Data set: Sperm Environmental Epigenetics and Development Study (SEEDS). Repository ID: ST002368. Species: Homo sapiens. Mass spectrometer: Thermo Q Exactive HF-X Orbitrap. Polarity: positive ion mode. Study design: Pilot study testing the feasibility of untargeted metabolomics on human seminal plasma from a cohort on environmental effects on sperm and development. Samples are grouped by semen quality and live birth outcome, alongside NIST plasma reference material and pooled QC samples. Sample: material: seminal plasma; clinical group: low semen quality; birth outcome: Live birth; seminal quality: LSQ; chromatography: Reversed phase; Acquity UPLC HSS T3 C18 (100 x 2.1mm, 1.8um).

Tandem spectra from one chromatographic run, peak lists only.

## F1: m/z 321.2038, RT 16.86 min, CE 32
80.948(7), 106.979(5), 115.095(5), 163.006(10), 188.880(7), 204.874(17), 206.889(23), 220.869(10), 221.883(7), 222.881(29), 288.932(6), 289.178(19), 306.942(29), 321.206(100)

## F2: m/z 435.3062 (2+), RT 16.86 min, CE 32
71.086(5), 80.948(10), 82.946(4), 86.097(9), 124.999(5), 184.074(100), 185.077(4), 259.003(8), 262.250(5), 264.270(6), 302.807(7), 425.806(28), 426.304(17), 426.802(40)

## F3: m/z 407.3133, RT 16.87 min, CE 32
57.070(49), 80.948(100), 81.029(48), 173.010(67), 269.834(52)

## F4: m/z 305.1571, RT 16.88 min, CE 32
51.940(4), 67.935(7), 201.866(7), 202.873(19), 203.880(6), 216.890(3), 218.868(22), 219.876(9), 220.884(29), 221.887(3), 234.899(5), 242.903(4), 290.962(9), 305.158(100)

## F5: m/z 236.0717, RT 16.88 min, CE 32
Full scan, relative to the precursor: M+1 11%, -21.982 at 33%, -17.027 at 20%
51.940(35), 80.948(25), 82.945(24), 83.930(32), 106.964(17), 107.962(100), 108.959(29), 119.951(17), 125.973(46), 130.943(31), 174.005(68), 176.024(34), 189.956(23), 207.967(37)

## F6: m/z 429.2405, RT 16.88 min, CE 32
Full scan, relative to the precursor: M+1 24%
73.047(6), 80.948(17), 100.017(5), 155.031(37), 165.092(6), 173.042(100), 191.052(7), 212.751(5), 235.029(8), 263.056(7), 285.166(47), 316.995(6), 359.031(14), 397.294(82)

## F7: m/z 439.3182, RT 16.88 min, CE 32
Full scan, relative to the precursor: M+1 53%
80.948(100), 148.846(33), 184.073(74), 374.458(38)

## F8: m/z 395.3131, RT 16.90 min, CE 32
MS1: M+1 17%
80.948(1), 395.312(100)

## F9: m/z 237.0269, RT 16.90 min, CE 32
71.049(11), 73.047(21), 82.945(12), 91.057(7), 106.944(19), 107.051(10), 108.959(44), 150.990(6), 191.020(10), 207.067(17), 209.032(6), 222.951(7), 223.064(100), 225.077(8)

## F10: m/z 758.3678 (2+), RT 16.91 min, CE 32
184.073(35), 299.061(29), 405.875(19), 435.924(14), 439.917(35), 453.926(12), 584.897(14), 594.903(21), 596.895(26), 598.893(100), 599.894(28), 612.904(35), 755.869(12), 916.840(28)

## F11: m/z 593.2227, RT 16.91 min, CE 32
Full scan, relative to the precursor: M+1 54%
80.948(69), 138.858(47), 213.921(42), 215.069(44), 302.806(100), 344.868(60), 415.864(59)

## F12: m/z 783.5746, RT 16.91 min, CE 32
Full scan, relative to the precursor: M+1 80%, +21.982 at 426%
80.948(19), 184.073(14), 301.139(14), 302.763(13), 364.267(12), 393.301(100), 413.265(36), 424.881(12), 440.382(12)

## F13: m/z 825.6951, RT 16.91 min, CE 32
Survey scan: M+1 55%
67.054(5), 71.086(5), 81.070(7), 83.085(3), 95.086(8), 109.101(6), 123.118(4), 523.479(4), 545.440(3), 547.470(6), 569.458(7), 571.469(4), 597.494(5), 825.695(100)

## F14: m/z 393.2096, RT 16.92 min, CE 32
281.174(48), 368.663(10), 393.210(100)

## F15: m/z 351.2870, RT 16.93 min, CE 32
80.948(20), 201.867(12), 202.874(66), 203.879(14), 218.868(73), 219.873(18), 220.884(72), 230.869(11), 258.864(12), 274.982(18), 304.942(75), 305.949(13), 322.956(100), 340.965(11)

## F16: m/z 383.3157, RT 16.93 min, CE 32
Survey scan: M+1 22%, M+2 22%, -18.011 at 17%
57.070(8), 71.086(12), 80.948(18), 81.070(7), 85.102(8), 95.086(11), 109.102(9), 135.118(6), 178.902(6), 383.312(100)

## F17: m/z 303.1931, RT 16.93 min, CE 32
80.948(37), 199.875(17), 200.881(40), 216.875(42), 218.890(56), 232.893(20), 244.890(27), 247.858(21), 256.844(21), 257.842(39), 274.851(33), 274.913(43), 275.851(57), 303.191(100)

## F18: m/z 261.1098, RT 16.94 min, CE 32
67.935(28), 202.869(44), 217.040(52), 218.869(33), 219.877(29), 220.880(100), 247.051(72)

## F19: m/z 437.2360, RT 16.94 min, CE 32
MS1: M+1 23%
80.948(32), 82.944(15), 86.096(24), 173.797(16), 184.073(100), 427.799(25)

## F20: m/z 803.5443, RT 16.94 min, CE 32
57.070(3), 71.086(3), 80.948(4), 85.101(5), 86.097(9), 125.001(8), 184.036(5), 184.074(100), 185.077(16), 393.876(3), 524.482(6), 546.452(5)

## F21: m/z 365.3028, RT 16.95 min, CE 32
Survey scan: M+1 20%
80.948(5), 82.945(2), 138.057(2), 200.858(3), 202.873(15), 203.051(3), 203.878(4), 218.868(31), 219.872(5), 220.885(14), 318.921(12), 336.931(58), 337.933(9), 365.304(100)

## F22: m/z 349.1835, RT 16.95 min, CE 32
80.948(2), 82.946(1), 139.014(2), 196.973(2), 200.878(3), 215.023(1), 216.873(2), 218.889(2), 268.994(1), 272.982(10), 302.945(3), 320.955(3), 344.935(1), 349.183(100)

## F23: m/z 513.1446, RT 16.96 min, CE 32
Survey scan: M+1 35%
57.012(4), 57.018(2), 80.948(4), 83.070(2), 364.879(2), 513.143(100)

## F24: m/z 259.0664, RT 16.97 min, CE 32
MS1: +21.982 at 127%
80.948(4), 167.018(9), 170.117(4), 183.014(5), 185.030(29), 197.030(14), 201.023(9), 201.866(8), 213.028(7), 215.040(98), 218.867(11), 219.877(13), 227.047(9), 245.051(100)

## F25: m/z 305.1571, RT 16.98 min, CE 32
51.940(4), 67.935(7), 201.866(8), 202.873(20), 203.880(6), 216.889(3), 218.868(26), 219.875(9), 220.884(32), 234.899(6), 242.906(4), 277.854(4), 290.963(9), 305.158(100)

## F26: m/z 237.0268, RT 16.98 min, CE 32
71.049(13), 73.047(20), 82.944(9), 91.057(8), 106.944(23), 107.053(12), 108.959(48), 150.989(7), 191.020(13), 207.028(7), 207.068(20), 209.030(10), 222.951(8), 223.064(100)

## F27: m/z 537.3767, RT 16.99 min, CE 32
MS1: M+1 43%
57.070(5), 80.948(14), 174.755(6), 537.379(100)

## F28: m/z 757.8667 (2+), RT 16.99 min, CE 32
184.074(44), 302.792(14), 372.718(15), 435.933(15), 439.912(38), 584.902(19), 594.896(34), 596.895(23), 597.898(15), 598.885(100), 599.894(30), 612.903(54), 757.872(40), 916.832(32)

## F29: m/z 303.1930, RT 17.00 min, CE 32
80.948(38), 199.874(23), 200.882(54), 216.874(61), 217.882(24), 218.890(100), 230.877(23), 244.893(36), 256.896(21), 257.840(38), 271.152(27), 274.846(29), 274.903(56), 275.855(48)

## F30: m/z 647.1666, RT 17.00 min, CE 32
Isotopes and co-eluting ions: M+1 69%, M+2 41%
71.903(4), 264.268(31), 265.271(4), 278.283(3), 282.282(4), 341.302(3), 525.040(3), 647.168(100)

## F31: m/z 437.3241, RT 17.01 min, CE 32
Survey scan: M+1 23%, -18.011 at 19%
158.995(10), 170.996(7), 173.011(12), 174.990(13), 177.006(6), 185.012(6), 187.027(6), 189.006(12), 199.027(5), 341.198(34), 359.209(38), 373.221(7), 377.221(14), 437.326(100)

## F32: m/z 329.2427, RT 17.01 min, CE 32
80.948(1), 98.984(9), 144.996(1), 174.992(2), 176.990(1), 208.886(1), 282.935(1), 294.955(1), 329.243(100)

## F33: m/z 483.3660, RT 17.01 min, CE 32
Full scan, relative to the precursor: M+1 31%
80.949(23), 86.098(24), 178.901(34), 302.793(27), 329.242(100), 408.668(24), 420.863(27)

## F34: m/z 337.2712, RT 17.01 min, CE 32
67.935(17), 201.867(21), 202.874(64), 203.879(18), 218.867(100), 219.874(22), 220.884(75), 242.906(16), 258.863(19), 290.964(62), 308.905(19), 308.980(59), 335.170(50), 337.268(84)

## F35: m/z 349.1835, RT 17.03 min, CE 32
139.015(2), 166.035(1), 200.879(2), 216.874(4), 218.887(2), 272.983(8), 302.947(3), 303.153(1), 320.963(4), 349.183(100)

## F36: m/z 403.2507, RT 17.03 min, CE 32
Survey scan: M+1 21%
333.154(3), 335.166(17), 337.182(25), 339.199(58), 343.268(4), 355.194(6), 357.209(100), 361.283(5), 371.226(10), 375.217(13)

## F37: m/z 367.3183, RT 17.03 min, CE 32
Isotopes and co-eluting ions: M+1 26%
80.948(50), 81.071(27), 95.873(27), 138.055(50), 139.060(32), 169.066(28), 220.868(31), 320.921(36), 335.175(77), 338.932(100)

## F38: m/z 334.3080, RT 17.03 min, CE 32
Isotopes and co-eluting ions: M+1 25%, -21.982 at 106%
80.947(76), 108.044(30), 200.880(72), 201.889(46), 202.892(33), 216.872(52), 216.914(43), 218.885(53), 219.868(98), 271.963(100), 303.140(80), 320.948(42)

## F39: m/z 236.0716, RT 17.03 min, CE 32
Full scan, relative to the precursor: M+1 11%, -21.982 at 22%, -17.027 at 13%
51.940(20), 80.948(26), 83.930(28), 101.940(18), 105.033(21), 107.962(100), 108.959(32), 119.951(20), 125.972(38), 130.944(33), 174.006(83), 176.023(45), 189.957(24), 207.968(38)

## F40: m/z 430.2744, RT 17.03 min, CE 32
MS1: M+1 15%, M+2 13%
80.948(44), 165.092(52), 311.296(100), 341.692(13), 402.245(47), 420.249(20), 430.271(37)

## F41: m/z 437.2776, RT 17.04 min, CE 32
89.059(14), 130.998(14), 158.994(24), 173.012(28), 174.989(27), 184.072(30), 189.002(23), 199.026(13), 341.199(99), 359.211(100), 377.206(34), 405.171(15)

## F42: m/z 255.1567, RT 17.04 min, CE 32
59.931(21), 76.933(43), 80.948(100), 84.960(28), 87.080(96), 105.034(21), 144.868(17), 196.956(34), 199.926(17), 212.881(86), 223.094(39), 227.025(21), 230.890(31), 241.036(49)

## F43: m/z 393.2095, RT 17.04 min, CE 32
80.947(2), 148.840(2), 149.059(3), 192.158(1), 270.280(2), 281.171(3), 334.787(2), 353.180(1), 393.205(100)

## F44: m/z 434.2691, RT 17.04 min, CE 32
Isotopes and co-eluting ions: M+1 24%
80.948(100), 167.983(38), 184.075(39), 237.079(60), 425.302(83)

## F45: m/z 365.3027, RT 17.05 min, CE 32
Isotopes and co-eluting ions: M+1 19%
80.948(5), 90.977(3), 138.056(8), 168.066(4), 202.873(13), 203.878(2), 218.868(29), 219.871(4), 220.884(12), 230.867(2), 318.920(10), 336.932(50), 337.931(7), 365.303(100)

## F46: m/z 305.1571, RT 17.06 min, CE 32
51.940(5), 67.935(7), 201.865(9), 202.873(21), 203.880(6), 216.890(3), 218.868(26), 219.875(9), 220.884(33), 221.884(3), 234.899(5), 242.905(4), 290.963(9), 305.158(100)

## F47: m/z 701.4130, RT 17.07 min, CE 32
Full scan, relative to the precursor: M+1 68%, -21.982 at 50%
60.059(2), 77.931(3), 80.947(3), 132.149(2), 302.805(4), 426.129(2), 701.412(100)

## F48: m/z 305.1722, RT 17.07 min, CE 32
51.940(14), 67.935(22), 201.866(26), 202.873(56), 203.880(19), 216.891(10), 218.868(76), 219.874(28), 220.884(100), 221.886(9), 230.867(8), 234.900(15), 242.906(13), 290.962(26)

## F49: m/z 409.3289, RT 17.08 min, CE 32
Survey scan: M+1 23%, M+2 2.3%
409.073(1), 409.329(100)

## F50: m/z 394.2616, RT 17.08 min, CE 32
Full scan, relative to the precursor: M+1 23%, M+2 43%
155.996(33), 158.011(56), 170.011(85), 172.027(39), 174.006(84), 184.028(100), 188.022(80), 198.043(63), 202.038(35), 212.059(29), 240.090(25), 254.105(27), 296.152(32), 394.261(89)

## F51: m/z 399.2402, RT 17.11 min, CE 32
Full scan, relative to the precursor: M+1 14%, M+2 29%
80.948(25), 111.045(18), 170.997(24), 174.989(27), 185.012(27), 189.006(49), 199.027(23), 203.022(24), 216.917(16), 363.197(16), 365.210(46), 367.217(100), 368.212(17), 385.242(55)

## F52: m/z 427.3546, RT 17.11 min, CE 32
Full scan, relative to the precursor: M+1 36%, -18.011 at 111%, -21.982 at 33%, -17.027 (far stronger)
55.082(53), 80.948(100), 184.971(55), 238.057(65), 301.146(67), 302.774(94), 395.270(65), 413.264(99)

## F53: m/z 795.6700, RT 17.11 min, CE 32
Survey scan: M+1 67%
80.948(34), 181.009(23), 186.993(23), 409.329(100)

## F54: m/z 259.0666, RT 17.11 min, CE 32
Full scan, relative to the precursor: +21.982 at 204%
67.935(4), 167.019(8), 170.117(4), 183.014(4), 185.030(28), 197.030(15), 201.024(7), 201.867(6), 215.040(96), 218.867(12), 219.875(11), 227.051(9), 231.038(5), 245.051(100)

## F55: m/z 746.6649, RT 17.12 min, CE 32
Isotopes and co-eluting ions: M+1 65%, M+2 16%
72.931(49), 184.073(100), 207.086(57), 302.805(68), 580.344(64), 593.203(62), 640.536(61)

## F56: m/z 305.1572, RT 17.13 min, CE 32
51.940(5), 67.935(8), 84.938(3), 201.866(9), 202.873(19), 203.880(6), 216.890(4), 218.868(27), 219.876(9), 220.884(33), 234.899(6), 242.905(4), 290.962(9), 305.158(100)

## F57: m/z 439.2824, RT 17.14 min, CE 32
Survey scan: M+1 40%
57.070(21), 80.948(41), 141.187(21), 142.093(20), 171.003(29), 184.071(69), 216.778(20), 299.992(21), 313.136(29), 315.153(100), 413.792(28), 422.807(25), 423.292(24), 423.794(41)

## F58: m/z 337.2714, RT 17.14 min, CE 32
67.935(20), 201.864(20), 202.873(70), 203.880(14), 216.886(14), 218.868(100), 219.875(19), 220.884(79), 230.869(15), 234.900(16), 258.864(15), 272.953(13), 290.963(65), 308.978(62)

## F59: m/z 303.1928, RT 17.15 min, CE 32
80.948(43), 200.882(41), 216.874(55), 218.890(62), 226.882(21), 230.875(27), 232.894(31), 244.891(80), 256.892(34), 257.842(33), 271.153(23), 274.907(100), 275.849(48), 288.970(25)

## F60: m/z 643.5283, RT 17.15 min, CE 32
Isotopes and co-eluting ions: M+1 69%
80.948(3), 126.055(3), 138.056(3), 144.067(3), 204.089(4), 262.257(5), 263.257(3), 264.273(4), 643.535(100)

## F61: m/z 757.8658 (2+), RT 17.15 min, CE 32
184.074(100), 374.726(13), 405.877(17), 439.920(39), 584.908(11), 594.893(21), 596.886(21), 598.893(84), 599.892(29), 612.905(37), 757.871(49), 916.834(21), 917.822(16), 918.814(11)

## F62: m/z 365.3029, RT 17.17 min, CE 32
80.948(12), 90.977(8), 138.056(11), 200.859(6), 201.867(5), 202.873(25), 218.868(57), 219.872(7), 220.885(22), 230.865(4), 318.920(19), 336.932(100), 337.931(14), 365.303(70)

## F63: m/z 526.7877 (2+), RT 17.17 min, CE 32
80.948(38), 85.029(24), 127.039(23), 200.969(22), 236.238(48), 254.249(17), 264.269(100), 269.958(27), 341.303(24), 355.732(22), 356.236(20), 410.320(17), 436.751(24), 492.483(27)

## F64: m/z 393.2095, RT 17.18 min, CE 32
80.948(3), 266.964(2), 334.791(2), 346.140(1), 353.173(2), 393.207(100)

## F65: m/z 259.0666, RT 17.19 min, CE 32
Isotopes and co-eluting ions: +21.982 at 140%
67.935(4), 167.020(10), 183.015(6), 185.030(31), 197.030(16), 201.024(10), 201.866(7), 203.881(4), 215.040(100), 218.868(14), 219.877(16), 227.053(9), 231.035(5), 245.051(98)

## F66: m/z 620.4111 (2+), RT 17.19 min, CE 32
89.059(1), 91.644(1), 109.762(1), 133.084(1), 336.940(1), 339.247(3), 354.956(1), 396.966(1), 620.403(100), 690.221(1), 954.340(1), 1217.830(13), 1218.829(6)

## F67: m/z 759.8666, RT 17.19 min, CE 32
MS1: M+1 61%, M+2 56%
86.096(12), 125.000(8), 184.036(7), 184.073(100), 274.800(5), 276.949(5), 291.806(5), 299.068(4), 302.789(8), 379.865(5), 439.911(12), 453.920(5), 598.885(13), 648.767(5)

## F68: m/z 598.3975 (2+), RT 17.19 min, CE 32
105.034(1), 133.085(1), 315.583(1), 405.874(1), 423.889(1), 435.924(2), 439.926(2), 453.925(2), 538.878(1), 556.886(1), 598.399(100), 1173.225(1), 1173.812(12), 1174.784(6)

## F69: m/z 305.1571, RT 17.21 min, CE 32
51.940(5), 67.935(8), 201.866(9), 202.873(23), 203.880(6), 216.889(4), 218.868(27), 219.875(10), 220.884(35), 230.867(3), 234.900(7), 242.904(5), 290.962(9), 305.158(100)

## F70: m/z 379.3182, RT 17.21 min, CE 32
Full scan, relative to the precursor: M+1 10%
57.934(5), 95.979(6), 184.074(7), 333.173(5), 347.166(7), 379.315(100)

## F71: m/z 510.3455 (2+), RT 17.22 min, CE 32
80.948(2), 90.092(2), 90.977(2), 104.106(1), 254.249(5), 302.779(3), 387.714(2), 442.301(4), 463.911(2), 467.872(5), 468.874(2), 510.346(100), 997.695(17), 998.699(8)

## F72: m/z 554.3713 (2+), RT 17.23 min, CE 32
105.034(21), 239.947(10), 248.082(17), 251.947(20), 266.092(16), 268.957(11), 269.957(98), 287.969(11), 306.109(12), 395.097(9), 396.099(69), 476.241(10), 522.241(100), 523.238(14)

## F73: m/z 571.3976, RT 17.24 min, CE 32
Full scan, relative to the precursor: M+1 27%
142.837(1), 142.863(1), 203.052(1), 571.397(100)

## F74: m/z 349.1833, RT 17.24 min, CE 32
64.977(1), 80.948(1), 90.976(1), 139.014(1), 200.879(3), 216.873(2), 218.888(2), 250.966(1), 268.991(1), 272.981(7), 302.944(2), 320.961(4), 349.183(100)

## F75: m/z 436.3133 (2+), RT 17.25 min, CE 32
80.948(5), 86.096(10), 91.667(4), 158.967(5), 163.478(5), 184.073(100), 242.096(5), 259.002(6), 264.269(5), 302.751(6), 302.817(6), 426.805(19), 427.807(14), 436.317(34)

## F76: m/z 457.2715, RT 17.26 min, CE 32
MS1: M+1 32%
80.948(31), 82.945(14), 173.042(21), 299.182(28), 425.326(100)

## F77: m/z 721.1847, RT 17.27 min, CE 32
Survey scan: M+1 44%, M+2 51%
80.947(5), 86.097(5), 89.941(3), 120.974(3), 158.964(4), 184.073(35), 185.078(5), 232.767(3), 590.583(3), 721.186(100)

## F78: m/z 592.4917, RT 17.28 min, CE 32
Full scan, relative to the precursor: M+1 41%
57.974(3), 65.799(3), 65.828(3), 65.835(3), 75.676(3), 80.948(4), 84.521(3), 315.419(4), 592.494(100)

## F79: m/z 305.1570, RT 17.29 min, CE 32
51.940(6), 67.935(8), 201.866(10), 202.873(24), 203.880(8), 216.889(5), 218.868(28), 219.875(11), 220.884(37), 221.885(4), 234.899(6), 242.904(5), 290.962(11), 305.158(100)

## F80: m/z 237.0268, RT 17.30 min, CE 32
71.049(17), 73.047(20), 82.944(10), 91.057(8), 106.944(32), 107.052(10), 108.959(62), 148.974(8), 150.989(11), 191.023(12), 207.068(21), 209.031(10), 222.951(9), 223.064(100)

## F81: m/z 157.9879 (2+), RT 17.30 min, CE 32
65.941(5), 81.936(8), 93.902(84), 94.900(11), 102.091(17), 111.912(12), 125.928(66), 126.926(16), 142.964(5), 143.938(100), 143.971(10), 144.937(11), 161.949(11), 161.982(5)

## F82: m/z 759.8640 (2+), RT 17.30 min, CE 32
184.074(100), 291.803(4), 405.872(6), 435.920(5), 439.915(20), 453.919(6), 584.903(6), 596.904(10), 597.900(5), 598.892(57), 599.893(19), 600.885(6), 757.869(12), 920.813(6)

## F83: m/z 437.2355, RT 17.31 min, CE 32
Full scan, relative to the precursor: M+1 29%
80.948(16), 86.096(12), 184.074(100), 259.002(11)

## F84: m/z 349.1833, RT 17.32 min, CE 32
64.977(1), 80.947(1), 82.945(1), 139.015(1), 200.878(3), 201.884(1), 216.873(3), 218.890(3), 272.982(7), 302.800(1), 302.947(4), 320.960(5), 349.183(100)

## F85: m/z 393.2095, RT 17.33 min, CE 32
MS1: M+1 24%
80.948(2), 149.062(1), 266.980(2), 281.173(2), 393.209(100)

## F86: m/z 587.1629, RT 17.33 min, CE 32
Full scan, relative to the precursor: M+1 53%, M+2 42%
80.948(27), 90.977(12), 198.839(11), 264.273(18), 365.860(15), 587.165(100)

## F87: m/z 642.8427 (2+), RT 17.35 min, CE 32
126.055(38), 138.055(26), 144.066(26), 186.076(36), 204.087(55), 261.004(11), 264.269(100), 265.272(17), 279.003(23), 279.999(25), 321.024(12), 333.026(15), 520.510(17), 919.547(12)

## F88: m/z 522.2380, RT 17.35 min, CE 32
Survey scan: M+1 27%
82.065(6), 95.086(4), 105.033(4), 248.081(4), 251.943(4), 252.269(8), 253.271(9), 264.269(84), 265.272(100), 266.274(7), 269.956(22), 282.278(10), 283.284(14), 396.098(9)

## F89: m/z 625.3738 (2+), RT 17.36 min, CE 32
126.055(7), 138.055(7), 186.076(8), 204.087(10), 226.069(8), 264.269(100), 265.272(13), 347.094(8), 388.122(16), 616.369(16), 616.869(8), 712.228(29), 730.238(41), 884.608(11)

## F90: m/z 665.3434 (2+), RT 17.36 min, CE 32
226.069(34), 301.981(51), 319.991(12), 362.001(15), 388.122(91), 389.125(12), 496.268(20), 552.333(15), 608.395(15), 636.366(12), 884.605(60), 885.614(29), 1249.716(100), 1250.726(51)

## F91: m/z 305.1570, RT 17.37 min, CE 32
51.940(5), 67.935(10), 201.865(11), 202.873(27), 203.880(8), 216.891(4), 218.868(33), 219.875(12), 220.884(41), 221.883(4), 234.900(7), 242.905(5), 290.963(12), 305.158(100)
